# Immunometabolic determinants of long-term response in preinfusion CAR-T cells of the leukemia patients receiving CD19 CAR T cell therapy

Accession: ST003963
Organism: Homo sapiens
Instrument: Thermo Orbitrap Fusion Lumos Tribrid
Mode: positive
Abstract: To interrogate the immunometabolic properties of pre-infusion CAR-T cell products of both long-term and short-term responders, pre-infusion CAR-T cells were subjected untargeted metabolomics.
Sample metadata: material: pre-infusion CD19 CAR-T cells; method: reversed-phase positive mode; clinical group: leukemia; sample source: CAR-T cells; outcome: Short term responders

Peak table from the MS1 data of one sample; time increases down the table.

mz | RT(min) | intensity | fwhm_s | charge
179.0928 | 5.98 | 1.1e6 | 29 | 1
187.1078 | 5.98 | 3.2e5 | 83 | -
115.0501 | 5.98 | 2.5e5 | 61 | -
137.0820 | 5.98 | 2.4e5 | 28 | -
121.0635 | 5.98 | 1.9e5 | 8 | -
100.0393 | 5.98 | 1.8e5 | 22 | -
181.1084 | 5.98 | 1.8e5 | 23 | -
160.1161 | 5.98 | 1.5e5 | 76 | -
115.0865 | 5.99 | 5.3e5 | 7 | -
157.0971 | 5.99 | 3.7e5 | 74 | -
138.0661 | 5.99 | 2.8e5 | 48 | -
201.1234 | 5.99 | 2.3e5 | 80 | -
171.1127 | 5.99 | 1.7e5 | 60 | -
163.1328 | 6.00 | 1.3e6 | 3 | 1
185.1150 | 6.01 | 5.5e5 | 2 | -
130.1590 | 6.02 | 2.4e5 | 3 | -
227.1279 | 6.02 | 1.6e5 | 4 | -
202.1084 | 6.04 | 2.8e5 | 25 | -
126.1023 | 6.08 | 5.9e5 | 11 | -
115.0862 | 6.08 | 5.2e5 | 6 | -
131.0814 | 6.08 | 4.8e5 | 61 | -
1200.2806 | 6.08 | 2.8e5 | 3 | -
1120.5311 | 6.08 | 2.7e5 | 3 | -
1292.6074 | 6.08 | 2.4e5 | 4 | -
1200.3538 | 6.08 | 2.3e5 | 2 | -
1199.9944 | 6.08 | 1.8e5 | 3 | -
198.1486 | 6.08 | 1.5e5 | 3 | -
1292.5310 | 6.09 | 4.0e5 | 3 | -
1200.1342 | 6.09 | 3.5e5 | 3 | -
1120.5934 | 6.09 | 2.3e5 | 2 | -
1200.2068 | 6.09 | 2.0e5 | 4 | -
1050.3056 | 6.09 | 1.8e5 | 5 | -
1292.4511 | 6.09 | 1.7e5 | 4 | -
1200.4202 | 6.10 | 3.2e5 | 4 | -
1120.2597 | 6.10 | 2.4e5 | 4 | -
1050.3694 | 6.10 | 1.8e5 | 3 | -
1120.0598 | 6.10 | 1.8e5 | 4 | 3
1050.4926 | 6.10 | 1.7e5 | 3 | -
146.1532 | 6.11 | 3.0e5 | 3 | -
1200.3425 | 6.11 | 2.7e5 | 2 | -
184.2050 | 6.12 | 7.0e5 | 3 | 1
216.1949 | 6.12 | 2.1e5 | 4 | -
1050.2402 | 6.12 | 1.8e5 | 3 | -
234.2053 | 6.12 | 1.5e5 | 4 | -
158.9612 | 6.13 | 6.4e5 | 80 | -
1120.6611 | 6.13 | 1.7e5 | 4 | -
123.0552 | 6.15 | 1.5e6 | 9 | -
158.0028 | 6.15 | 1.7e5 | 60 | -
246.1335 | 6.16 | 2.5e5 | 3 | -
229.1070 | 6.16 | 1.8e5 | 3 | -
128.9505 | 6.16 | 1.6e5 | 14 | -
123.0803 | 6.17 | 2.0e5 | 15 | -
122.0713 | 6.24 | 6.6e5 | 57 | -
126.0661 | 6.28 | 1.9e5 | 49 | -
295.1519 | 6.28 | 1.8e5 | 6 | -
152.0818 | 6.28 | 1.6e5 | 53 | -
117.0658 | 6.30 | 2.4e5 | 48 | -
115.0865 | 6.31 | 5.3e5 | 10 | -
171.1491 | 6.31 | 3.4e5 | 9 | -
113.0708 | 6.34 | 1.2e6 | 22 | -
163.0977 | 6.34 | 4.1e5 | 18 | -
166.0974 | 6.34 | 1.7e5 | 54 | -
123.0553 | 6.37 | 1.4e6 | 7 | -
111.0552 | 6.37 | 2.7e5 | 93 | -
109.0759 | 6.38 | 1.7e5 | 54 | -
111.0916 | 6.39 | 7.1e5 | 47 | -
113.1072 | 6.39 | 5.3e5 | 4 | -
112.0868 | 6.39 | 2.7e5 | 47 | -
142.0974 | 6.39 | 2.0e5 | 41 | -
138.1024 | 6.39 | 1.8e5 | 48 | -
115.0865 | 6.40 | 5.2e5 | 35 | -
185.0921 | 6.40 | 3.4e5 | 68 | -
154.0975 | 6.40 | 1.7e5 | 54 | -
123.0553 | 6.40 | 1.4e6 | 46 | -
311.1652 | 6.44 | 4.6e5 | 36 | 1
271.1725 | 6.45 | 8.4e5 | 53 | 1
253.1618 | 6.45 | 3.9e5 | 44 | -
327.1781 | 6.45 | 1.5e5 | 2 | -
212.1645 | 6.49 | 2.4e5 | 3 | -
130.0974 | 6.50 | 1.7e5 | 46 | -
332.2253 | 6.51 | 1.8e5 | 25 | -
113.0708 | 6.54 | 8.2e5 | 7 | -
124.0523 | 6.58 | 1.5e6 | 8 | -
126.1025 | 6.63 | 7.1e5 | 39 | -
128.1181 | 6.63 | 2.8e5 | 44 | -
153.1134 | 6.63 | 2.0e5 | 46 | -
151.0976 | 6.63 | 2.0e5 | 46 | -
110.0712 | 6.63 | 1.8e5 | 63 | -
128.0817 | 6.63 | 1.5e5 | 52 | -
309.1495 | 6.65 | 4.5e5 | 30 | -
251.1463 | 6.65 | 4.4e5 | 24 | -
186.9563 | 6.65 | 1.6e5 | 81 | -
283.1727 | 6.66 | 1.5e5 | 51 | -
262.2378 | 6.68 | 2.6e5 | 3 | -
136.0215 | 6.70 | 2.0e5 | 10 | -
311.1467 | 6.71 | 2.9e5 | 5 | -
155.1067 | 6.75 | 6.5e5 | 4 | 1
109.1011 | 6.75 | 1.8e5 | 111 | -
137.0960 | 6.76 | 2.8e5 | 29 | -
295.1519 | 6.78 | 1.7e5 | 5 | -
124.0523 | 6.82 | 1.4e6 | 51 | -
327.1964 | 6.83 | 2.2e5 | 20 | -
167.0127 | 6.84 | 2.8e5 | 90 | -
181.1224 | 6.84 | 1.6e5 | 91 | -
244.1909 | 6.87 | 8.2e5 | 3 | 1
266.1728 | 6.87 | 7.8e5 | 3 | 1
198.1853 | 6.87 | 2.3e5 | 3 | -
327.1600 | 6.87 | 2.7e5 | 41 | -
195.1380 | 6.88 | 9.8e5 | 7 | 1
230.1752 | 6.88 | 2.0e5 | 5 | -
213.1485 | 6.89 | 2.7e5 | 16 | -
396.3108 | 6.92 | 1.5e6 | 3 | 1
257.0574 | 6.93 | 4.7e5 | 3 | -
279.0393 | 6.93 | 2.4e5 | 3 | -
159.0804 | 6.93 | 2.3e5 | 3 | -
274.0839 | 6.93 | 2.1e5 | 3 | -
334.1861 | 6.94 | 2.0e5 | 3 | -
415.2017 | 6.97 | 7.1e5 | 3 | 1
344.2120 | 6.97 | 2.0e5 | 3 | -
131.1178 | 6.98 | 1.1e6 | 12 | -
116.0525 | 6.98 | 4.4e5 | 81 | -
341.1938 | 6.98 | 2.0e5 | 3 | -
211.1329 | 6.99 | 2.3e5 | 15 | -
124.0869 | 7.00 | 8.2e5 | 3 | -
362.3266 | 7.00 | 6.2e5 | 7 | 1
125.9862 | 7.00 | 3.6e5 | 50 | -
406.3527 | 7.01 | 8.4e5 | 7 | 1
450.3790 | 7.01 | 6.4e5 | 7 | 1
253.1048 | 7.01 | 1.8e5 | 3 | -
214.1802 | 7.01 | 1.7e5 | 4 | -
494.4052 | 7.03 | 5.2e5 | 6 | 1
538.4313 | 7.04 | 4.1e5 | 6 | -
582.4575 | 7.05 | 2.5e5 | 7 | 1
284.9612 | 7.06 | 2.5e5 | 3 | -
124.0869 | 7.07 | 9.0e5 | 7 | -
116.0525 | 7.07 | 5.3e5 | 5 | -
327.1415 | 7.07 | 2.9e5 | 6 | -
286.9582 | 7.07 | 2.2e5 | 4 | -
123.0804 | 7.08 | 5.8e5 | 15 | -
339.1963 | 7.08 | 2.6e5 | 44 | 1
322.1863 | 7.08 | 2.1e5 | 4 | -
200.2373 | 7.09 | 3.4e5 | 4 | 1
513.2672 | 7.12 | 1.7e5 | 3 | -
329.2144 | 7.13 | 6.1e5 | 25 | -
369.1885 | 7.13 | 1.6e5 | 9 | -
383.1746 | 7.14 | 1.9e5 | 3 | -
178.2841 | 7.15 | 2.1e5 | 3 | -
214.2529 | 7.16 | 5.7e5 | 6 | 1
123.0553 | 7.18 | 1.1e6 | 3 | -
116.0525 | 7.18 | 5.8e5 | 7 | -
1048.8235 | 7.18 | 4.3e5 | 3 | 2
302.1964 | 7.18 | 1.8e5 | 6 | -
167.1430 | 7.18 | 1.6e5 | 5 | -
1048.5732 | 7.18 | 1.6e5 | 3 | -
1049.0741 | 7.19 | 5.5e5 | 3 | 1
1049.5760 | 7.19 | 3.3e5 | 4 | -
261.1098 | 7.19 | 3.0e5 | 4 | -
227.1279 | 7.19 | 2.8e5 | 6 | -
200.2373 | 7.20 | 6.4e5 | 3 | 1
358.2279 | 7.21 | 7.9e5 | 3 | 1
301.2850 | 7.21 | 3.5e5 | 3 | -
385.1834 | 7.21 | 1.8e5 | 6 | -
290.2691 | 7.23 | 1.4e6 | 3 | 1
124.0869 | 7.23 | 6.1e5 | 5 | -
311.1461 | 7.23 | 1.6e5 | 5 | -
123.0553 | 7.27 | 1.0e6 | 2 | -
288.2534 | 7.29 | 1.6e5 | 3 | -
272.2585 | 7.30 | 3.6e5 | 3 | 1
254.2480 | 7.30 | 1.6e5 | 3 | -
123.0553 | 7.33 | 9.1e5 | 3 | -
200.2373 | 7.33 | 5.0e5 | 3 | 1
140.0817 | 7.33 | 1.6e5 | 6 | -
288.2898 | 7.35 | 3.8e5 | 3 | -
178.2838 | 7.35 | 2.7e5 | 3 | -
242.2843 | 7.35 | 1.6e5 | 3 | -
297.1859 | 7.37 | 1.1e6 | 28 | 1
192.1383 | 7.37 | 2.3e5 | 3 | -
123.0553 | 7.39 | 9.7e5 | 3 | -
124.0869 | 7.39 | 5.6e5 | 4 | -
214.2529 | 7.41 | 3.3e5 | 3 | -
228.1959 | 7.42 | 1.5e6 | 5 | 1
372.2435 | 7.42 | 1.1e6 | 3 | 1
250.1779 | 7.42 | 7.3e5 | 5 | -
110.0712 | 7.42 | 1.8e5 | 12 | -
527.2829 | 7.42 | 1.7e5 | 3 | -
111.0916 | 7.42 | 1.6e5 | 9 | -
126.1025 | 7.43 | 2.1e5 | 6 | -
124.0868 | 7.44 | 6.0e5 | 2 | -
288.2898 | 7.44 | 4.3e5 | 3 | 1
230.2480 | 7.47 | 4.7e5 | 3 | 1
269.2111 | 7.47 | 4.6e5 | 9 | 1
343.1882 | 7.47 | 3.9e5 | 3 | -
309.2041 | 7.47 | 3.7e5 | 7 | 1
240.1860 | 7.47 | 2.5e5 | 26 | -
123.0552 | 7.48 | 9.8e5 | 2 | -
241.1085 | 7.48 | 2.4e5 | 3 | -
251.2007 | 7.48 | 2.3e5 | 6 | -
299.2039 | 7.50 | 1.1e6 | 31 | -
116.0525 | 7.50 | 8.4e5 | 22 | -
527.2828 | 7.50 | 5.0e5 | 3 | 1
